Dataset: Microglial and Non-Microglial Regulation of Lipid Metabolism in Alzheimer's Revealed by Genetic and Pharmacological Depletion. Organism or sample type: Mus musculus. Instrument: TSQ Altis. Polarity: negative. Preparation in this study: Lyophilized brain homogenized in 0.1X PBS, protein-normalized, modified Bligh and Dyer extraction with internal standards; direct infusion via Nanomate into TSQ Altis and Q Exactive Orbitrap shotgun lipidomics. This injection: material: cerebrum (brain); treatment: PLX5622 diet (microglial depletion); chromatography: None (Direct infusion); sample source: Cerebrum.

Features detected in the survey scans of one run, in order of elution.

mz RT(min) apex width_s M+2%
812.1 0.48 1.8e4 6 -
731.6 0.48 1.7e4 9 -
577.4 0.48 1.7e4 7 -
939.4 0.50 4.1e4 7 -
948.5 0.50 3.7e4 8 -
897.5 0.50 3.4e4 11 -
961.5 0.50 3.1e4 4 -
855.2 0.50 2.8e4 9 -
988.7 0.50 2.8e4 10 -
896.6 0.50 2.7e4 10 -
851.2 0.50 2.4e4 12 -
710.1 0.50 2.3e4 11 -
695.2 0.50 1.9e4 8 -
827.6 0.50 1.8e4 7 -
655.0 0.50 1.2e4 11 -
869.5 0.52 4.0e4 5 -
994.2 0.52 2.8e4 8 -
917.5 0.52 2.6e4 15 -
945.4 0.52 2.6e4 11 -
663.5 0.52 1.8e4 12 -
576.0 0.52 1.5e4 6 -
662.2 0.52 1.4e4 14 -
581.7 0.52 1.3e4 8 -
956.2 0.52 1.1e4 7 -
624.4 0.52 1.1e4 3 -
777.3 0.53 3.6e4 20 -
867.7 0.53 2.9e4 10 -
751.7 0.53 2.8e4 6 -
823.3 0.53 2.8e4 11 -
505.3 0.53 2.2e4 22 -
556.3 0.53 2.1e4 4 -
920.2 0.53 1.8e4 11 -
924.0 0.53 1.8e4 9 -
765.8 0.53 1.7e4 10 -
802.3 0.53 1.0e4 6 -
740.0 0.55 3.0e4 5 -
850.5 0.55 3.0e4 6 -
918.4 0.55 2.5e4 17 -
912.3 0.55 2.5e4 3 -
871.0 0.55 2.3e4 9 -
963.9 0.55 2.2e4 12 -
551.1 0.55 2.1e4 19 -
667.2 0.55 2.0e4 7 -
936.0 0.55 1.8e4 4 -
715.7 0.55 1.6e4 7 -
676.9 0.55 1.4e4 6 -
508.4 0.55 1.3e4 12 -
702.3 0.55 1.0e4 6 -
786.4 0.57 3.7e4 13 -
620.3 0.57 2.7e4 7 -
592.3 0.57 2.1e4 6 -
665.7 0.57 1.7e4 7 -
628.1 0.57 1.7e4 6 -
584.6 0.57 1.3e4 7 -
539.6 0.57 1.2e4 9 -
936.6 0.58 3.5e4 7 -
677.4 0.58 3.2e4 18 -
803.2 0.58 2.5e4 8 -
603.5 0.58 2.3e4 3 -
996.2 0.58 1.9e4 10 -
542.4 0.58 1.6e4 7 -
735.6 0.58 1.6e4 14 -
726.8 0.60 4.4e4 7 -
760.5 0.60 3.5e4 24 -
567.2 0.60 3.3e4 6 -
970.3 0.60 3.1e4 22 -
986.4 0.60 3.1e4 5 -
813.7 0.60 2.9e4 13 -
832.1 0.60 2.8e4 10 -
874.4 0.60 2.7e4 9 -
915.1 0.60 2.5e4 9 -
582.2 0.60 2.1e4 7 -
957.5 0.60 2.1e4 14 -
971.9 0.60 1.7e4 12 -
645.9 0.60 1.1e4 6 -
861.8 0.62 4.0e4 21 -
603.2 0.62 3.2e4 6 -
758.4 0.62 3.0e4 14 -
828.6 0.62 3.0e4 11 -
741.4 0.62 2.2e4 13 -
927.5 0.62 2.2e4 11 -
819.1 0.62 1.5e4 11 -
989.8 0.62 1.4e4 4 -
631.7 0.62 1.4e4 7 -
877.4 0.64 4.5e4 7 -
887.5 0.64 4.3e4 15 -
843.5 0.64 3.3e4 11 -
908.0 0.64 3.2e4 7 -
938.1 0.64 2.6e4 15 -
898.8 0.64 2.4e4 4 -
734.7 0.64 2.2e4 7 -
756.1 0.64 2.2e4 8 -
594.3 0.64 2.1e4 8 -
785.7 0.65 2.9e4 6 -
903.5 0.65 2.9e4 6 -
697.7 0.65 2.8e4 11 -
997.4 0.65 2.8e4 9 -
981.0 0.65 2.2e4 9 -
698.3 0.65 1.9e4 20 -
630.2 0.65 1.4e4 21 -
